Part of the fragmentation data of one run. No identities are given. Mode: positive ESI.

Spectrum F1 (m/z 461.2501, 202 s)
251.163 <100>
233.080 <69>
252.163 <50>
249.132 <44>
133.088 <35>
249.157 <28>
254.140 <21>
279.090 <21>
197.119 <20>
223.101 <19>
262.186 <19>
234.123 <19>
459.271 <18>
165.096 <18>
261.045 <18>
172.082 <16>
284.100 <16>
89.054 <16>
233.029 <15>
415.093 <15>
241.110 <15>
177.118 <15>

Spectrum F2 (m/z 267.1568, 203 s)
265.141 <100>
110.061 <98>
85.101 <77>
93.065 <74>
125.028 <72>
251.134 <68>
251.196 <64>
163.067 <62>
254.161 <60>
137.106 <59>
145.063 <56>
259.999 <52>
231.223 <48>
125.062 <42>
209.117 <42>
194.899 <25>
251.159 <23>

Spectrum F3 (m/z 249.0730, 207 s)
249.074 <100>
129.052 <56>
110.057 <15>
129.012 <14>
181.000 <11>
139.030 <9>
197.016 <9>
185.043 <8>
231.138 <4>

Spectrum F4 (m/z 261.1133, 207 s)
261.111 <100>
162.130 <22>
208.131 <21>
221.072 <19>
243.132 <15>
226.152 <14>
215.016 <14>
242.164 <14>
227.165 <14>
226.088 <11>
246.116 <10>
225.162 <10>
207.133 <8>
179.147 <7>

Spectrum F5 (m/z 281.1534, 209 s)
107.050 <100>
187.114 <96>
133.064 <47>
166.066 <26>
81.072 <24>
200.106 <21>
112.083 <20>
186.090 <20>
121.099 <18>
93.072 <17>
181.035 <16>
108.015 <16>
111.037 <15>
232.094 <14>
247.231 <14>
263.118 <13>
214.974 <13>
165.055 <12>
178.975 <12>
108.052 <12>
151.118 <12>
177.164 <11>

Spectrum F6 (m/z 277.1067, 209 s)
277.109 <100>
217.088 <24>
99.083 <23>
233.120 <22>
177.113 <15>
260.130 <15>
201.064 <15>
259.139 <14>
232.167 <14>
94.072 <12>
166.114 <12>
205.102 <12>
237.049 <12>
164.067 <10>
274.771 <10>
275.210 <7>
191.141 <7>
256.111 <5>

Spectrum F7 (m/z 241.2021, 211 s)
241.201 <100>
123.116 <52>
203.125 <47>
140.097 <45>
84.083 <36>
223.074 <30>
95.085 <29>
109.081 <28>
159.080 <26>
175.012 <25>
81.069 <24>
124.118 <22>
180.924 <22>
180.077 <19>
220.019 <19>
205.127 <19>
123.090 <17>
133.099 <16>
164.077 <15>
217.825 <8>

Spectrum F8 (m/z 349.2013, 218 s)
349.198 <100>
189.116 <30>
284.136 <25>
299.104 <24>
333.232 <24>
137.055 <23>
249.055 <22>
173.010 <22>
248.161 <21>
181.056 <20>
313.210 <20>
252.208 <19>
209.103 <18>
333.304 <18>
85.103 <18>
105.028 <17>
171.117 <17>
192.057 <17>
213.140 <17>
294.176 <16>
149.062 <16>
296.071 <16>

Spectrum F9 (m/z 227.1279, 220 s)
227.124 <100>
211.101 <22>
209.105 <13>
163.117 <11>
149.062 <8>
181.122 <8>
105.035 <8>
210.154 <8>
127.085 <8>
99.081 <7>
135.109 <7>
167.078 <6>
179.072 <6>
109.038 <6>
107.040 <5>
118.930 <5>
119.077 <5>
99.021 <5>
127.066 <4>
95.049 <4>
173.086 <4>
204.970 <4>

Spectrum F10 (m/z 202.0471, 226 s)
202.047 <100>
183.089 <19>
125.098 <16>
162.034 <14>
195.992 <14>
155.078 <13>
169.123 <11>
159.122 <5>

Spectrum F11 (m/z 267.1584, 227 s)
267.156 <100>
249.146 <15>
139.116 <13>
183.145 <11>
107.089 <10>
157.084 <9>
192.111 <9>
122.105 <8>
171.140 <8>
201.132 <7>
213.133 <6>
252.066 <6>
180.109 <6>
265.137 <5>
207.112 <4>
142.051 <4>
203.100 <3>

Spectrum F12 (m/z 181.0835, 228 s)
181.080 <100>
99.040 <19>
135.119 <10>
163.042 <10>
135.087 <10>
163.076 <9>
136.120 <7>
139.955 <7>
113.060 <7>

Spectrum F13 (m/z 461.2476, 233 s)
233.079 <100>
251.159 <42>
249.148 <17>
177.138 <9>
235.125 <9>
461.250 <8>
234.082 <8>
249.117 <8>
459.249 <7>
252.168 <6>
354.191 <6>
191.145 <6>
267.161 <6>
250.158 <6>
99.076 <6>
148.054 <6>
246.094 <6>
116.061 <5>
282.071 <5>
173.078 <5>
444.309 <5>
295.210 <5>

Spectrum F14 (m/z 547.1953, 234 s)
337.104 <100>
338.111 <24>
233.079 <12>
234.088 <5>

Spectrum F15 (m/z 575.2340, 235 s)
365.135 <100>
337.107 <52>
261.106 <28>
366.124 <25>
338.109 <10>
335.192 <7>
367.128 <7>
147.120 <6>
233.071 <5>
366.087 <5>
379.878 <5>
337.027 <5>
380.194 <4>
253.041 <4>
178.977 <4>
247.107 <4>
99.041 <4>
350.192 <4>
518.111 <4>

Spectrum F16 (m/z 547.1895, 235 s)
337.102 <100>
338.111 <16>
337.055 <13>
233.077 <9>

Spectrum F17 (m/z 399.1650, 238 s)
149.062 <100>
293.104 <32>
193.091 <29>
397.201 <26>
381.206 <25>
189.050 <24>
381.246 <24>
189.078 <23>
337.120 <21>
280.105 <21>
338.129 <19>
151.059 <18>
338.087 <18>
197.004 <18>
183.164 <16>
397.150 <16>
194.152 <16>
284.176 <16>
293.153 <16>
170.126 <15>
241.183 <15>
279.236 <15>

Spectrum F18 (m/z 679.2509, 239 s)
365.136 <100>
337.102 <56>
366.139 <31>
338.107 <10>
367.141 <5>

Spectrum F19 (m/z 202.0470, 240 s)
202.050 <100>
165.127 <26>
99.041 <14>
184.135 <4>

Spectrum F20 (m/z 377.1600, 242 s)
258.102 <100>
105.034 <11>
295.086 <9>
259.101 <8>
313.097 <8>
160.991 <7>
215.024 <5>
191.062 <5>
197.010 <5>
260.098 <4>

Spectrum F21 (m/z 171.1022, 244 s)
99.006 <100>
153.093 <96>
99.044 <83>
150.017 <68>
135.083 <66>
101.010 <60>
115.038 <22>
163.106 <18>

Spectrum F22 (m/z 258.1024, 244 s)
215.026 <100>
258.103 <79>
164.077 <75>
105.034 <61>
163.079 <41>
240.132 <39>
197.010 <35>
160.994 <32>
255.049 <28>
179.000 <15>
95.081 <14>
249.108 <13>
165.133 <13>
240.074 <13>
135.087 <13>
197.081 <12>
165.076 <12>
200.045 <12>
241.139 <12>
239.123 <12>
152.063 <12>
238.004 <12>

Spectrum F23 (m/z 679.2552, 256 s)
365.136 <100>
337.101 <58>
366.141 <15>
338.104 <9>
365.081 <7>
338.084 <7>

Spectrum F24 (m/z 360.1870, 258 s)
163.076 <100>
105.039 <17>
169.127 <13>
358.237 <12>
184.163 <9>
187.092 <8>
240.136 <8>
231.092 <7>
295.229 <7>
207.110 <7>
344.221 <6>
164.074 <6>
183.117 <6>
108.054 <6>
281.140 <6>
122.090 <5>
245.121 <5>
137.067 <5>
168.073 <5>
211.992 <5>
249.049 <5>
267.038 <5>

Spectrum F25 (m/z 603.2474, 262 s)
365.136 <100>
261.107 <30>
366.140 <18>
337.106 <7>
367.226 <5>
505.225 <4>

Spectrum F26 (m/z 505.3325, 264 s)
505.328 <100>
267.159 <12>
342.247 <10>
198.190 <8>
503.273 <8>
189.100 <8>
308.158 <8>
312.234 <7>
293.166 <7>
196.135 <7>
502.334 <7>
223.126 <7>
252.077 <7>
301.039 <6>
485.210 <6>
503.210 <6>
503.311 <6>
160.140 <6>
335.203 <6>
374.202 <6>
261.100 <6>
187.122 <6>

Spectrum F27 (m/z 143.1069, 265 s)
143.104 <100>
125.095 <23>
97.081 <10>
84.952 <8>

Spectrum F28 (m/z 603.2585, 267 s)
365.133 <100>
261.111 <32>
366.140 <29>
365.056 <9>
289.136 <7>
367.146 <7>
211.125 <7>
337.103 <7>
261.059 <6>
263.114 <5>
449.142 <4>
364.956 <4>
601.375 <4>

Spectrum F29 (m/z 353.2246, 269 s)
351.211 <100>
351.174 <38>
289.194 <26>
199.121 <22>
329.122 <22>
163.152 <18>
105.035 <17>
123.033 <16>
183.114 <16>
193.123 <16>
315.193 <16>
215.127 <15>
265.202 <15>
335.221 <15>
255.064 <15>
127.076 <14>
218.124 <14>
297.134 <14>
319.230 <14>
95.050 <13>
243.195 <13>
274.154 <13>

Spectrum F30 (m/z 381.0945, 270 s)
381.094 <100>
233.079 <44>
363.216 <24>
360.258 <22>
155.112 <22>
237.121 <20>
261.105 <19>
211.130 <16>
341.027 <16>
379.224 <16>
93.073 <15>
264.200 <15>
242.114 <14>
196.068 <14>
189.021 <14>
193.086 <14>
201.004 <14>
266.191 <13>
271.065 <13>
314.208 <13>
257.041 <13>
379.187 <13>

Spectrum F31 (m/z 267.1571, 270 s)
267.153 <100>
199.070 <24>
112.039 <24>
165.045 <24>
182.127 <24>
231.136 <24>
123.050 <23>
99.070 <23>
173.044 <22>
192.109 <20>
265.180 <20>
117.096 <19>
126.131 <18>
179.101 <18>
94.042 <17>
205.161 <17>
133.080 <16>
207.142 <15>
265.255 <15>
250.184 <13>
203.170 <9>
151.075 <4>

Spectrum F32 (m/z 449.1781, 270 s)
449.179 <100>
333.105 <7>
233.083 <5>
447.275 <4>
447.224 <3>
151.101 <2>
216.088 <2>
295.233 <2>
183.095 <2>
247.098 <2>
283.116 <2>
204.022 <2>
220.126 <2>
257.104 <2>
203.109 <2>
308.225 <2>
200.988 <2>
293.167 <2>
429.259 <2>
447.204 <2>
137.091 <2>
258.200 <2>

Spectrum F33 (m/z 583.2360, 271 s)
583.228 <100>
463.198 <41>
267.150 <27>
523.223 <26>
523.199 <25>
95.049 <17>
315.111 <15>
268.156 <15>
581.373 <14>
381.242 <14>
581.279 <12>
524.210 <11>
277.184 <11>
547.325 <11>
160.988 <10>
343.127 <10>
337.101 <10>
484.410 <10>
355.083 <10>
388.214 <10>
167.073 <10>
239.073 <10>

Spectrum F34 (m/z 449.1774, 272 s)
449.182 <100>
229.065 <17>
333.091 <11>
447.182 <11>
223.131 <10>
447.272 <10>
295.114 <9>
233.072 <9>
234.098 <8>
447.229 <8>
133.110 <8>
293.205 <8>
293.163 <8>
184.066 <7>
123.119 <7>
416.197 <7>
168.087 <7>
227.132 <7>
296.203 <7>
236.152 <7>
241.138 <7>
276.204 <7>

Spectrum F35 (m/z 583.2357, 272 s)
583.236 <100>
523.218 <35>
261.115 <15>
311.210 <14>
343.145 <12>
523.164 <12>
524.204 <12>
337.100 <11>
201.129 <11>
267.165 <10>
233.070 <9>
202.135 <9>
347.189 <8>
137.091 <8>
197.118 <7>
463.079 <7>
339.173 <7>
567.352 <7>
217.140 <6>
463.209 <6>
535.988 <6>
189.084 <6>

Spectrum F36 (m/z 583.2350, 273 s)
580.351 <100>
267.161 <92>
581.286 <74>
523.228 <71>
267.101 <56>
463.189 <53>
300.098 <51>
155.093 <50>
581.325 <50>
206.117 <47>
427.274 <44>
122.078 <43>
566.870 <43>
339.108 <43>
399.263 <43>
292.155 <42>
321.155 <42>
261.108 <41>
338.070 <40>
259.171 <40>
425.232 <40>
439.253 <40>

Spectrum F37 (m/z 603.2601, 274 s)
365.136 <100>
261.108 <22>
366.143 <22>
337.093 <10>
262.114 <10>
243.101 <6>
259.089 <5>
247.092 <5>
600.336 <5>
171.085 <5>
339.221 <5>
601.316 <5>
228.119 <5>
440.198 <5>
241.140 <4>
296.143 <4>
317.208 <4>
408.081 <4>
585.315 <4>
601.288 <4>

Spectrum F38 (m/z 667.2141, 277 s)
353.099 <100>
337.102 <42>
354.102 <23>
338.109 <15>
335.181 <4>
355.108 <4>

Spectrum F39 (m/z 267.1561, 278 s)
177.094 <100>
178.176 <91>
195.069 <87>
125.027 <80>
106.032 <72>
134.101 <70>
221.205 <70>
222.138 <66>
232.144 <65>
258.068 <58>
209.087 <55>
249.144 <46>
251.196 <35>
173.910 <24>

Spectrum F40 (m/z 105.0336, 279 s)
105.035 <100>
105.003 <12>

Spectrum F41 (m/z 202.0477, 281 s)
202.044 <100>
183.164 <40>
156.131 <35>
87.036 <25>
191.025 <22>
167.107 <17>

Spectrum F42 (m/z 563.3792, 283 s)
561.348 <100>
337.108 <66>
261.110 <63>
353.102 <60>
561.251 <55>
163.073 <51>
249.146 <50>
337.210 <50>
293.197 <50>
169.123 <44>
291.148 <44>
339.124 <40>
352.214 <40>
201.131 <38>
487.339 <38>
295.837 <37>
353.046 <37>
365.128 <37>
518.314 <36>
515.203 <34>
235.065 <33>
561.211 <33>

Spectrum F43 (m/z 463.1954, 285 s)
463.201 <100>
170.083 <25>
169.078 <19>
295.221 <13>
461.287 <12>
447.335 <9>
189.109 <9>
118.089 <8>
171.092 <8>
278.214 <8>
261.086 <7>
347.109 <7>
443.182 <7>
242.118 <7>
289.190 <7>
327.138 <7>
168.068 <7>
130.124 <7>
364.107 <7>
133.098 <7>
283.154 <7>
234.086 <7>

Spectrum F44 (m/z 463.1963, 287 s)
461.283 <100>
170.078 <89>
347.107 <70>
433.281 <60>
169.074 <53>
179.158 <50>
461.192 <49>
215.037 <43>
347.087 <42>
163.071 <40>
168.066 <38>
305.148 <38>
219.254 <38>
292.194 <38>
388.170 <38>
152.094 <37>
119.089 <36>
149.056 <35>
332.147 <35>
459.937 <35>
390.130 <34>
261.072 <33>

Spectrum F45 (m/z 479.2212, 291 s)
233.079 <100>
269.133 <30>
234.084 <15>
271.125 <12>
157.069 <9>
243.157 <7>
319.199 <7>
305.071 <7>
351.167 <7>
162.085 <7>
299.035 <7>
268.129 <7>
279.135 <7>
211.089 <6>
234.048 <6>
445.355 <6>
184.181 <6>
317.199 <6>
168.143 <6>
289.160 <6>
233.154 <6>
389.243 <6>

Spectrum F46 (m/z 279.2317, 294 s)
279.228 <100>
198.122 <26>
195.136 <25>
113.094 <22>
127.108 <22>
262.161 <20>
261.171 <20>
251.215 <20>
91.058 <19>
159.110 <17>
212.857 <16>
121.103 <16>
127.083 <15>
167.142 <15>
117.073 <15>
119.858 <14>
255.087 <14>
237.183 <14>
277.250 <13>
121.075 <13>
164.110 <13>
165.107 <13>

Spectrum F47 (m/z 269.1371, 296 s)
269.138 <100>
229.215 <13>
177.121 <13>
224.205 <12>
109.095 <12>
215.030 <12>
251.202 <10>
89.048 <10>
165.064 <9>
253.141 <8>
181.153 <7>
215.184 <7>
267.186 <7>
250.119 <6>
228.097 <6>
267.148 <6>
193.194 <4>

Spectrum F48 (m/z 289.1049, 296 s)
289.102 <100>
269.206 <20>
93.067 <20>
261.099 <13>
249.102 <12>
189.041 <11>
273.141 <11>
153.016 <10>
231.089 <10>
206.141 <10>
247.094 <9>
232.185 <9>
233.093 <9>
213.128 <5>
105.033 <4>

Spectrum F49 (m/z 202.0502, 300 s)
202.049 <100>
185.988 <36>
107.081 <26>
185.118 <23>
159.103 <16>
194.040 <15>

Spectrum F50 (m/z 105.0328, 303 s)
105.035 <100>
95.051 <12>

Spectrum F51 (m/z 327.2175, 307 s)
293.206 <100>
276.208 <73>
193.126 <51>
310.205 <46>
311.208 <42>
111.985 <41>
211.132 <41>
194.122 <40>
275.197 <39>
291.205 <39>
325.192 <36>
109.062 <35>
203.153 <35>
292.198 <33>
165.089 <32>
265.217 <32>
325.229 <30>
95.047 <29>
151.119 <29>
171.116 <28>
289.164 <28>
294.195 <28>

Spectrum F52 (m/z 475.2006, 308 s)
473.233 <100>
163.076 <97>
233.081 <83>
257.102 <81>
163.042 <71>
473.318 <61>
415.200 <60>
473.196 <60>
261.117 <59>
205.117 <57>
164.071 <56>
211.099 <55>
473.287 <54>
95.089 <53>
241.148 <49>
389.176 <49>
105.036 <48>
250.151 <47>
361.111 <47>
105.072 <45>
283.189 <45>
459.294 <45>

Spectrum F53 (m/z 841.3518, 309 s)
841.354 <100>
541.240 <27>
781.319 <19>
782.333 <18>
481.210 <17>
279.172 <13>
839.319 <11>
172.079 <10>
339.197 <10>
389.133 <10>
721.228 <9>
265.149 <9>
91.056 <9>
278.033 <9>
221.136 <9>
542.245 <9>
191.107 <9>
395.182 <9>
397.246 <8>
711.221 <8>
125.059 <8>
553.186 <8>

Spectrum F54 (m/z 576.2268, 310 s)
337.108 <100>
261.108 <64>
365.134 <55>
338.112 <20>
366.138 <14>
262.105 <13>
415.230 <9>
227.136 <9>
337.228 <9>
367.135 <8>
171.099 <7>
387.242 <7>
338.074 <7>
335.187 <6>
557.307 <6>
336.988 <5>
369.233 <5>
265.172 <5>
397.320 <5>
335.144 <5>
233.064 <4>
245.142 <4>

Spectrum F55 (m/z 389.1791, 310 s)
333.104 <100>
149.047 <93>
105.035 <89>
232.131 <88>
387.179 <84>
351.203 <80>
277.131 <76>
262.121 <74>
101.067 <72>
233.069 <72>
231.134 <69>
163.034 <67>
99.069 <62>
387.288 <61>
366.260 <58>
215.098 <57>
99.048 <54>
333.211 <54>
364.154 <54>
167.040 <53>
351.066 <52>
275.173 <51>

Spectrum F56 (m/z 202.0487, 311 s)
202.049 <100>
99.076 <31>
106.046 <23>
174.053 <22>
123.118 <15>

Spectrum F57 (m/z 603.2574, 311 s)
365.140 <100>
261.111 <63>
366.110 <19>
227.127 <15>
261.071 <15>
119.086 <12>
337.122 <10>
567.275 <10>
165.037 <9>
114.063 <9>
190.125 <9>
311.051 <9>
287.144 <8>
368.114 <8>
367.130 <8>
368.146 <8>
289.149 <8>
263.154 <7>
549.286 <7>
337.233 <7>
516.287 <7>
430.339 <7>

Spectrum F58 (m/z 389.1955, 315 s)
389.195 <100>
233.078 <9>
154.934 <6>
341.135 <6>
359.135 <5>
220.133 <4>
341.094 <4>
163.043 <4>
290.207 <4>
184.129 <4>
369.222 <4>
276.241 <4>
176.080 <4>
243.074 <3>
129.065 <3>
93.076 <3>
217.158 <3>
232.937 <3>
223.184 <3>
333.123 <3>
191.069 <3>
331.188 <3>

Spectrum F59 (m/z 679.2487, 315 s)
365.136 <100>
337.107 <27>
366.136 <19>
335.218 <11>
338.109 <8>

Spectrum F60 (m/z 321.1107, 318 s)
319.300 <100>
301.295 <63>
319.193 <30>
211.206 <26>
89.024 <26>
301.150 <23>
203.147 <18>
305.169 <17>
93.071 <16>
166.098 <16>
283.286 <16>
275.151 <15>
301.238 <15>
301.199 <15>
163.074 <15>
284.202 <15>
271.259 <13>
106.021 <13>
169.053 <13>
282.272 <12>
283.216 <12>
319.144 <11>

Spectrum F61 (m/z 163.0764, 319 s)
163.078 <100>
105.037 <78>
91.055 <16>

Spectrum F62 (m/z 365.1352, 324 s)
347.238 <100>
349.224 <70>
135.088 <68>
199.116 <68>
325.173 <62>
119.078 <54>
109.102 <51>
269.142 <48>
279.191 <47>
227.161 <46>
149.066 <46>
106.033 <45>
179.075 <44>
250.171 <44>
345.302 <43>
179.100 <39>
317.216 <39>
125.101 <38>
278.217 <38>
350.279 <37>
191.057 <34>
248.204 <34>

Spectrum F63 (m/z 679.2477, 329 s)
365.134 <100>
337.104 <52>
366.141 <28>
338.108 <10>

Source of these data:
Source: Homo sapiens
Acquired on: maXis
Study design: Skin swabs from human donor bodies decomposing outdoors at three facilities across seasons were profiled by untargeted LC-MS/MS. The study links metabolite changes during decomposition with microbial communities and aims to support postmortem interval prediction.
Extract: 80% methanol
Treatment: decomposition of donor body outdoors
Method: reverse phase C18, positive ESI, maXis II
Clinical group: deceased
Material: skin swab
Dataset: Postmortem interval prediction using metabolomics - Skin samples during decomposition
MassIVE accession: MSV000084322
